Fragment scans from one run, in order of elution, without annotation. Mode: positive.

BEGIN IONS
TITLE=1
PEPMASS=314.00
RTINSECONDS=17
91.055 100
92.058 11
149.024 54
150.027 9
205.087 4
272.970 42
END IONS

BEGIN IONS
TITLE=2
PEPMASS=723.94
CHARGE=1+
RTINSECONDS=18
223.979 2
241.990 2
446.951 3
464.897 2
464.959 53
465.954 8
473.959 100
474.961 2
687.922 3
696.929 24
END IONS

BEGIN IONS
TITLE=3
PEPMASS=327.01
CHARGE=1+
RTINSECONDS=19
98.985 100
174.993 55
251.001 24
327.008 5
END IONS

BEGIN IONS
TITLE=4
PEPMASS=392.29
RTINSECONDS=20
57.071 10
71.087 22
72.090 3
141.114 5
142.118 4
149.024 100
150.027 20
167.034 30
168.038 5
279.160 4
END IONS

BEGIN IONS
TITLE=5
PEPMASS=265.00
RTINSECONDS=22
196.967 2
223.977 58
237.993 2
241.988 100
251.984 1
256.004 35
END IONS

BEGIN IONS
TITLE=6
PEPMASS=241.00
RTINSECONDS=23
196.966 3
209.060 9
213.993 100
223.977 52
232.004 73
END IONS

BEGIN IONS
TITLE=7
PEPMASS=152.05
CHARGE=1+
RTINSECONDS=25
58.066 12
59.050 2
59.074 13
89.061 8
90.064 1
152.048 100
END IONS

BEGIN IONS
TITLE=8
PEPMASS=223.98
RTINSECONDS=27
69.006 5
88.983 6
149.024 100
177.055 55
178.058 11
223.977 16
END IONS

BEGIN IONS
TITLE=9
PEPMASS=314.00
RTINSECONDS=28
91.055 100
92.058 10
149.024 55
150.027 6
205.087 4
272.971 48
END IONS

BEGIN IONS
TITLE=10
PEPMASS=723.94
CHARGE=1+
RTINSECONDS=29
241.988 2
322.113 1
388.030 1
446.949 6
464.959 55
465.952 7
473.959 100
474.956 3
687.922 3
696.930 24
END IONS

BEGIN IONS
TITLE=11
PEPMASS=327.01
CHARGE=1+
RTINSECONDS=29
98.985 100
116.995 1
174.993 53
251.001 21
252.005 1
327.009 3
END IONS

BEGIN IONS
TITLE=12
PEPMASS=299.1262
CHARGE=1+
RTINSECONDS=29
51.010 1
57.071 7
59.062 1
130.939 44
153.014 12
187.002 100
243.065 23
283.176 7
END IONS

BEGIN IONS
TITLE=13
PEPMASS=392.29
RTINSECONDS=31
57.071 11
71.087 21
113.133 3
141.114 7
142.118 4
149.024 100
150.027 18
167.035 28
168.038 6
279.160 4
END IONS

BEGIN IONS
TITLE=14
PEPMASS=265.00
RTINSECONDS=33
196.967 2
214.978 1
223.978 64
237.992 2
241.988 100
251.984 1
256.004 36
END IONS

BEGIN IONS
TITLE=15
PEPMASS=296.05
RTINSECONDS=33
59.050 7
87.045 5
88.077 16
101.060 5
138.146 4
149.024 6
184.020 100
240.082 53
250.988 42
269.036 20
END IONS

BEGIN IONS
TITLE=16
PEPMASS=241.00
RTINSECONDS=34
209.061 7
213.993 100
223.978 46
232.004 65
END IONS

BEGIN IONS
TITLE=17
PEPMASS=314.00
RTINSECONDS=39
91.055 100
92.058 11
149.024 53
150.027 7
205.087 4
272.971 46
END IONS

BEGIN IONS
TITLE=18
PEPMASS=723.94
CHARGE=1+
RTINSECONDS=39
223.978 3
241.989 3
250.987 2
370.827 2
414.864 2
464.898 2
464.959 55
465.955 4
473.959 100
696.928 22
END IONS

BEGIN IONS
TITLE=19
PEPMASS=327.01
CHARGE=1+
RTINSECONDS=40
98.985 100
174.993 55
251.001 21
327.009 3
END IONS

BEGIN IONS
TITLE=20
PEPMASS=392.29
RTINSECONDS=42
57.071 10
71.087 21
113.133 3
141.114 7
142.118 4
149.024 100
150.027 17
167.035 29
168.038 6
279.160 3
END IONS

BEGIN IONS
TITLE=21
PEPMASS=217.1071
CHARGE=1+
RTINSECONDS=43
89.061 7
101.061 3
111.045 20
129.055 8
130.033 7
155.071 32
173.081 45
199.097 7
201.111 3
217.107 100
END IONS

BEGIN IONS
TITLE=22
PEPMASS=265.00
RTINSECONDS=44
196.967 2
223.978 56
237.993 2
241.988 100
251.983 2
256.004 34
END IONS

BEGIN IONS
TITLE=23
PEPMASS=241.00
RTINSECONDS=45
196.968 3
209.060 10
213.993 100
223.978 60
232.004 73
END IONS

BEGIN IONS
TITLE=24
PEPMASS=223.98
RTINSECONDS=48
65.974 6
104.859 5
129.852 6
149.024 100
150.027 7
177.055 42
178.058 8
189.129 6
196.968 7
212.885 6
END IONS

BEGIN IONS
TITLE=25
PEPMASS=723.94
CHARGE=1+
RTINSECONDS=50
223.977 3
369.307 2
446.950 3
455.954 2
464.958 64
465.952 9
473.894 4
473.959 100
474.956 3
696.928 22
END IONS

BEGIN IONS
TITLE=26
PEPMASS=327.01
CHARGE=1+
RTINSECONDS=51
98.985 100
116.995 1
174.993 56
251.001 21
252.005 1
327.008 4
END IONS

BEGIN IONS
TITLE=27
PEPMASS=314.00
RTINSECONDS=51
91.055 100
92.058 13
149.024 56
150.027 8
205.086 4
206.089 1
272.971 46
END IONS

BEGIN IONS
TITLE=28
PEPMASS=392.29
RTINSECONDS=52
57.071 10
71.087 23
113.133 3
141.114 6
142.118 4
149.024 100
150.027 16
167.035 29
168.038 5
279.159 3
END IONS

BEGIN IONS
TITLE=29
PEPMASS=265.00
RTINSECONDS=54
196.967 2
214.977 1
223.978 55
237.994 2
241.988 100
251.984 2
256.004 35
END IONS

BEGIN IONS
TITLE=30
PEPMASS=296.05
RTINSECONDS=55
68.939 4
79.048 3
88.077 21
184.020 100
240.082 49
250.989 46
269.036 19
END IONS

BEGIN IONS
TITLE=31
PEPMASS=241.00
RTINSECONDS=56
196.966 3
209.060 12
213.993 100
223.977 49
232.004 75
END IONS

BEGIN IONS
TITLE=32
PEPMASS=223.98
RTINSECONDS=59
149.024 100
150.026 7
158.883 5
177.055 45
178.059 10
END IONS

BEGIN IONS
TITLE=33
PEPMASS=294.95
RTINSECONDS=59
59.050 9
102.064 6
103.076 9
157.050 32
184.020 39
203.092 10
240.082 27
250.988 24
269.036 11
294.953 100
END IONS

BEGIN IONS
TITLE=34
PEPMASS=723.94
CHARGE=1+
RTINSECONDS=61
209.762 2
269.809 2
434.502 2
455.955 2
464.896 3
464.958 54
465.953 7
473.959 100
505.095 2
696.930 24
END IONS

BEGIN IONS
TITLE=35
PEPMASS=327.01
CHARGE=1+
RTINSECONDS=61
98.985 100
116.995 1
174.993 54
251.001 21
309.227 1
327.008 3
END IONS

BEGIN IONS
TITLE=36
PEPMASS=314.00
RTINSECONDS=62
91.055 100
92.058 11
149.024 54
150.027 8
205.086 4
212.891 1
272.970 38
END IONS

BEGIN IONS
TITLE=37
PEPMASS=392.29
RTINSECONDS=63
57.071 10
71.087 24
72.090 3
141.114 3
142.117 3
149.024 100
150.027 19
167.034 28
168.038 5
279.160 5
END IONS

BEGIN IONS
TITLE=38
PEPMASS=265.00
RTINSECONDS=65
196.966 2
214.978 1
223.977 52
237.993 2
241.988 100
242.991 1
251.984 2
256.004 34
END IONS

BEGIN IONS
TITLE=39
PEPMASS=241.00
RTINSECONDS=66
196.967 3
209.061 11
213.993 100
223.978 52
232.004 65
END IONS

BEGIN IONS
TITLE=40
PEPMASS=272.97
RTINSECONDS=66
118.978 3
155.930 3
167.874 3
203.033 13
255.160 4
272.971 100
END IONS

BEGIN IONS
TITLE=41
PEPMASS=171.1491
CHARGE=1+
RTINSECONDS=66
55.055 1
72.045 23
83.087 4
89.072 46
90.075 1
101.061 2
109.102 1
111.045 1
114.962 1
171.150 100
END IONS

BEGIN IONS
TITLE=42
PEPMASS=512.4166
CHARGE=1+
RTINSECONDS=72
57.071 20
71.087 24
85.102 21
89.061 93
133.086 61
177.113 22
257.248 9
327.203 12
495.391 59
512.419 100
END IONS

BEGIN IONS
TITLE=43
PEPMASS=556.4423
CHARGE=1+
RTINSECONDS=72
57.071 15
71.087 19
73.066 7
85.102 15
89.061 84
133.086 56
177.113 23
257.248 10
539.417 35
556.444 100
END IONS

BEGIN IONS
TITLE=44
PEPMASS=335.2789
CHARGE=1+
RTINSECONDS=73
57.071 29
71.087 45
85.102 53
89.061 100
107.071 8
133.086 57
151.097 13
177.113 15
195.123 80
335.280 60
END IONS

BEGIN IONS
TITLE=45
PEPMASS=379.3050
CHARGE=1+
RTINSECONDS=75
57.071 27
71.087 39
85.102 45
89.061 100
133.086 75
177.113 19
195.123 8
239.150 46
363.312 16
379.307 71
END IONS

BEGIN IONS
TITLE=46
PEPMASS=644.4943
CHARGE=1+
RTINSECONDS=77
57.071 18
71.087 21
85.102 15
89.061 91
117.092 9
133.086 56
177.113 21
257.248 9
627.470 19
644.497 100
END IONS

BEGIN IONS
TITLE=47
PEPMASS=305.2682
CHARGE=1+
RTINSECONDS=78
57.071 53
71.087 53
83.087 13
85.102 58
87.045 14
89.061 92
133.086 26
137.133 11
151.097 100
199.170 84
END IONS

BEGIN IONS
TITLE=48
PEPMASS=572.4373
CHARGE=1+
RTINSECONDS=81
57.071 14
71.087 23
85.102 28
89.061 64
133.086 53
177.113 20
229.217 6
273.243 6
555.412 26
572.439 100
END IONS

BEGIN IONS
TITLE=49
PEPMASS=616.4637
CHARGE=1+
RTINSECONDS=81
57.071 10
71.087 16
85.102 20
89.061 47
117.092 5
133.087 39
177.113 15
229.217 4
599.439 18
616.465 100
END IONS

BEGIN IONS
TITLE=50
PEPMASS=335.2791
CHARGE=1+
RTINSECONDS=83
57.071 29
71.087 44
85.102 46
89.061 100
107.071 7
133.086 57
151.097 10
177.113 17
195.123 75
335.280 58
END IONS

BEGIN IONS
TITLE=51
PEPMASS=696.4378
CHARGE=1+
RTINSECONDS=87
87.045 16
89.061 100
131.071 6
133.086 71
175.097 4
177.113 23
221.139 5
679.413 20
680.419 3
696.440 76
END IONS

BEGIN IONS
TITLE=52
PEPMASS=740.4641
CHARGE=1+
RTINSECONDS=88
87.045 18
89.061 100
131.071 6
133.086 77
175.097 4
177.113 25
221.139 4
723.440 16
724.440 3
740.466 74
END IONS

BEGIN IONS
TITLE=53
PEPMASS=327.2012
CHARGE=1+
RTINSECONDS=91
87.045 4
89.061 100
98.985 4
133.086 82
134.090 3
177.113 24
221.139 4
239.149 4
283.176 7
327.202 43
END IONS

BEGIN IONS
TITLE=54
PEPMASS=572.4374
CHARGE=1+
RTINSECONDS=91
57.071 14
71.087 21
83.086 6
85.102 24
89.061 59
133.086 49
177.113 19
273.243 6
555.412 25
572.439 100
END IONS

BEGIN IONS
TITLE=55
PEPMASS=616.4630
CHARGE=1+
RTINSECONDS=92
57.071 11
71.087 19
85.102 23
89.061 58
117.092 6
133.086 47
177.113 18
229.217 5
599.438 18
616.465 100
END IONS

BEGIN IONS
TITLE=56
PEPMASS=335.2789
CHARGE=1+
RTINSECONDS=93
57.071 28
71.087 41
85.102 45
89.061 100
107.071 8
133.086 57
151.097 10
177.113 17
195.123 77
335.280 65
END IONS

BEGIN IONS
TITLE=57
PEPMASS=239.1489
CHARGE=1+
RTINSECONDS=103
87.045 1
89.061 100
90.064 3
107.071 2
133.086 58
134.090 2
151.097 5
177.113 7
195.123 9
239.149 20
END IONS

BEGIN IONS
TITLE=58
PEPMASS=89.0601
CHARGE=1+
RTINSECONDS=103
55.055 2
68.051 2
70.066 57
71.069 4
72.045 100
72.082 13
72.999 1
89.061 15
END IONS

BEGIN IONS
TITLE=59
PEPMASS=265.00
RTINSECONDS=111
71.086 2
85.102 3
89.060 1
107.071 5
196.967 2
223.977 45
237.994 2
241.988 100
247.227 2
256.004 32
END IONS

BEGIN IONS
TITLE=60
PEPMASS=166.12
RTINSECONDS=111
87.045 4
107.086 2
108.082 3
117.070 2
134.097 42
135.100 2
148.076 100
149.080 8
149.097 2
166.123 89
END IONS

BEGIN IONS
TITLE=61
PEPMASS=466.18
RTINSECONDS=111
89.061 4
133.086 3
337.024 14
393.088 100
394.091 8
449.151 94
450.154 11
450.277 2
458.790 5
466.177 5
END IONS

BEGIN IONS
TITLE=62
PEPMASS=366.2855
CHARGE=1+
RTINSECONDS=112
57.071 17
71.087 24
85.102 28
87.045 17
103.040 39
147.102 25
163.097 61
191.092 25
209.103 68
349.260 100
END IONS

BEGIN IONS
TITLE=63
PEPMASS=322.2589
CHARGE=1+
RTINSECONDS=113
57.071 28
71.087 45
85.102 51
87.045 27
103.040 59
103.076 64
119.071 58
147.066 55
165.076 100
305.233 76
END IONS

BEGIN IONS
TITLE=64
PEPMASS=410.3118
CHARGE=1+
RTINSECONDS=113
71.087 19
85.102 24
103.040 58
103.076 45
133.086 17
207.123 22
235.118 14
253.129 38
393.286 100
410.312 31
END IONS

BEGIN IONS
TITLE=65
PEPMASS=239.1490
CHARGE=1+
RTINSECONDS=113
89.061 100
90.064 3
107.071 3
133.086 61
134.090 3
151.097 5
163.076 2
177.113 10
195.123 19
239.149 19
END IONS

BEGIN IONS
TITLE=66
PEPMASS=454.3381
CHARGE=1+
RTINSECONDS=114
57.071 16
71.087 24
85.102 30
89.061 22
103.040 78
103.076 19
147.102 23
297.155 24
437.312 72
454.339 100
END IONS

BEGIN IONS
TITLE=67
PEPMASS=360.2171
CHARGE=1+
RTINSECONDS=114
81.071 9
83.087 6
156.066 9
175.149 100
176.152 7
177.164 7
186.077 13
332.223 11
342.208 32
360.217 61
END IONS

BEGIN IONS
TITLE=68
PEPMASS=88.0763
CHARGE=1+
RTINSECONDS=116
68.051 1
70.066 26
71.070 1
72.045 15
88.077 100
END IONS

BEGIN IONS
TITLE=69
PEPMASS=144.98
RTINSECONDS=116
62.930 11
80.941 1
86.061 1
103.956 8
121.967 100
122.970 1
144.983 5
END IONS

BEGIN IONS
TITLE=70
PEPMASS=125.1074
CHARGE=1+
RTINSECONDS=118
56.051 2
57.071 5
69.046 100
70.049 2
82.066 5
97.077 2
111.021 13
125.108 36
END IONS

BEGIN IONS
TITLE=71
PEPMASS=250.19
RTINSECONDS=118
59.050 1
102.092 1
116.108 1
123.117 1
196.967 1
200.147 6
223.978 78
232.134 1
241.988 100
250.192 9
END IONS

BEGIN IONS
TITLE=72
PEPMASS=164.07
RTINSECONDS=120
56.051 38
61.012 13
87.027 5
88.040 5
89.061 4
104.054 100
105.034 5
116.071 15
147.048 44
164.074 14
END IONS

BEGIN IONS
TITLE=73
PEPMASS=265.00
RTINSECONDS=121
85.102 1
87.045 1
107.071 2
196.967 2
223.978 50
237.993 2
241.988 100
247.228 1
251.984 1
256.004 34
END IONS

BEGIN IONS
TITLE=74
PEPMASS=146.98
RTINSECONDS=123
64.928 10
86.061 3
86.097 15
105.954 7
119.086 1
121.967 3
122.970 2
123.965 100
128.071 1
146.981 5
END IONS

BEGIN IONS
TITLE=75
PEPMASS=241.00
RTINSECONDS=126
89.061 3
177.129 3
195.103 3
195.123 5
205.123 9
209.061 5
213.993 100
223.134 7
223.978 51
232.004 69
END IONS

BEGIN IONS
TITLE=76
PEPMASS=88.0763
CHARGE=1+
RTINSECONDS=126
70.066 27
71.050 1
71.069 1
72.045 14
88.077 100
END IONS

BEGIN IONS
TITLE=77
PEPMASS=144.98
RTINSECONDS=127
62.930 11
80.941 1
86.061 2
86.097 3
103.956 8
121.967 100
144.983 5
END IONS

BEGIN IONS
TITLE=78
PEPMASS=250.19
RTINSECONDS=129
59.050 1
102.092 2
116.108 2
117.055 2
123.117 1
200.147 1
214.977 1
223.978 73
241.988 100
250.191 7
END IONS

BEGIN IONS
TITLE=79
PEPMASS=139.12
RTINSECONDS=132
57.071 4
70.041 3
83.061 100
84.065 3
93.071 2
113.047 9
116.987 2
121.077 3
122.061 3
139.123 53
END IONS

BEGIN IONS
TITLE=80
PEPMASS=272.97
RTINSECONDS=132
123.117 5
143.070 4
195.138 6
213.969 42
219.138 5
231.979 20
237.112 6
237.149 5
256.061 18
272.971 100
END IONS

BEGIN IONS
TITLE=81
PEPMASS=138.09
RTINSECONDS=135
57.071 2
83.061 88
93.071 2
95.086 2
120.045 2
121.007 2
121.077 1
138.092 100
END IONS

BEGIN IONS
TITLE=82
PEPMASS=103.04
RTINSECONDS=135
58.066 12
60.045 4
60.082 2
61.041 3
62.061 35
62.930 10
74.061 7
76.077 2
86.061 14
103.040 100
END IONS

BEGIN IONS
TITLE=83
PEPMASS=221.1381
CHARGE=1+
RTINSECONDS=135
55.055 2
59.050 15
87.045 59
117.092 2
134.097 4
149.024 100
150.027 6
175.076 5
203.070 4
205.160 2
END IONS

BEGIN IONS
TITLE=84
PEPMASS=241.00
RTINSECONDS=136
86.061 5
195.123 5
205.123 6
209.060 7
211.113 10
213.993 100
223.133 7
223.977 55
224.092 6
232.004 68
END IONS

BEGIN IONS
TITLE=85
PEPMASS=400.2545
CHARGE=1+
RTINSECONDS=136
87.045 13
103.040 100
147.066 10
163.097 9
191.092 24
209.102 7
249.134 12
383.229 41
384.234 5
400.260 4
END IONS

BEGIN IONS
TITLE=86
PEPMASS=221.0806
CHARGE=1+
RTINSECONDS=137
55.055 3
59.050 12
87.045 45
131.050 2
134.097 3
149.024 100
150.027 6
175.076 6
203.071 4
221.079 7
END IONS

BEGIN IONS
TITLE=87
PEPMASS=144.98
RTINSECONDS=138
62.930 10
80.941 1
86.061 2
87.045 2
100.077 1
103.040 1
103.956 7
121.967 100
122.970 2
144.983 5
END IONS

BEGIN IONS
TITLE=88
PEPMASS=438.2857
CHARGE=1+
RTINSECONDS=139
207.139 21
251.165 37
339.233 100
340.236 14
357.244 76
375.254 14
385.239 54
403.250 27
421.260 38
438.287 68
END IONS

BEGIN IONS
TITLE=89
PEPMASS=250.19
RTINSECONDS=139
59.050 2
62.061 1
102.092 5
116.108 3
123.118 4
196.966 2
214.977 1
223.977 76
241.988 100
250.191 18
END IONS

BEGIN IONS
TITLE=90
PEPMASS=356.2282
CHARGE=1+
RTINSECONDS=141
87.045 18
89.061 3
103.040 100
119.071 13
147.066 56
205.108 34
263.150 6
332.919 7
339.202 49
340.207 5
END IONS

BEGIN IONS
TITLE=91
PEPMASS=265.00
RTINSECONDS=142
59.050 2
131.071 4
196.966 2
214.978 1
223.977 45
237.993 2
241.988 100
242.990 1
251.984 1
256.004 34
END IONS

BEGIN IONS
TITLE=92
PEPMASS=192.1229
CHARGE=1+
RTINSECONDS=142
59.050 11
86.061 100
87.045 47
89.061 14
102.056 13
106.087 4
132.066 5
147.081 4
175.097 35
192.124 26
END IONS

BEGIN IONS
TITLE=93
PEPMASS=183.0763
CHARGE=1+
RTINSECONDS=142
119.061 6
137.071 4
141.066 3
148.040 3
149.071 8
152.107 4
165.066 50
166.051 11
166.074 11
183.077 100
END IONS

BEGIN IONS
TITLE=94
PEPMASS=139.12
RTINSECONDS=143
57.071 3
70.041 2
82.053 2
83.061 79
84.065 2
98.036 1
113.046 7
116.987 1
122.061 2
139.123 100
END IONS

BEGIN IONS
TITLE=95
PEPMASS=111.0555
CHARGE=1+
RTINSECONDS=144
55.055 1
56.051 2
69.046 4
69.071 1
70.041 3
70.066 1
71.061 1
83.061 22
93.046 12
111.056 100
END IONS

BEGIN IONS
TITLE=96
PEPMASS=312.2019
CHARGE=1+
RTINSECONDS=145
59.050 3
87.045 3
91.055 9
103.040 100
104.043 2
117.092 3
149.024 5
161.081 11
219.123 4
295.176 21
END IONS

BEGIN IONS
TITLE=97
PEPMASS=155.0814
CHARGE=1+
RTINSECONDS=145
58.066 10
86.061 8
95.061 11
96.045 13
113.072 10
123.056 5
137.071 5
138.079 24
141.066 4
155.082 100
END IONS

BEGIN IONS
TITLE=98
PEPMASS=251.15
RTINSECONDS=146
59.050 41
77.061 2
87.045 3
98.985 2
102.092 2
117.055 70
117.092 3
175.097 2
223.977 64
241.988 100
END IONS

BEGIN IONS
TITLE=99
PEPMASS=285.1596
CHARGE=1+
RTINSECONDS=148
103.040 11
183.092 15
185.108 15
198.128 61
212.144 64
217.098 21
229.098 42
241.170 11
254.118 77
285.160 100
END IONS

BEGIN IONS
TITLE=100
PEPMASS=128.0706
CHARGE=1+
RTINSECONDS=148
55.055 2
56.051 3
69.071 2
72.082 2
82.066 23
84.045 60
95.061 7
100.076 22
110.061 20
128.071 100
END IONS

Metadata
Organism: Avena barbata
Instrument: Q Exactive
Preparation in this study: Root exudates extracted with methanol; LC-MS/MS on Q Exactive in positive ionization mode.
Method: positive mode, MS/MS, Q Exactive
Time: 12 weeks
Setting: hydroponic culture
Material: root exudate
Extract: methanol
Title: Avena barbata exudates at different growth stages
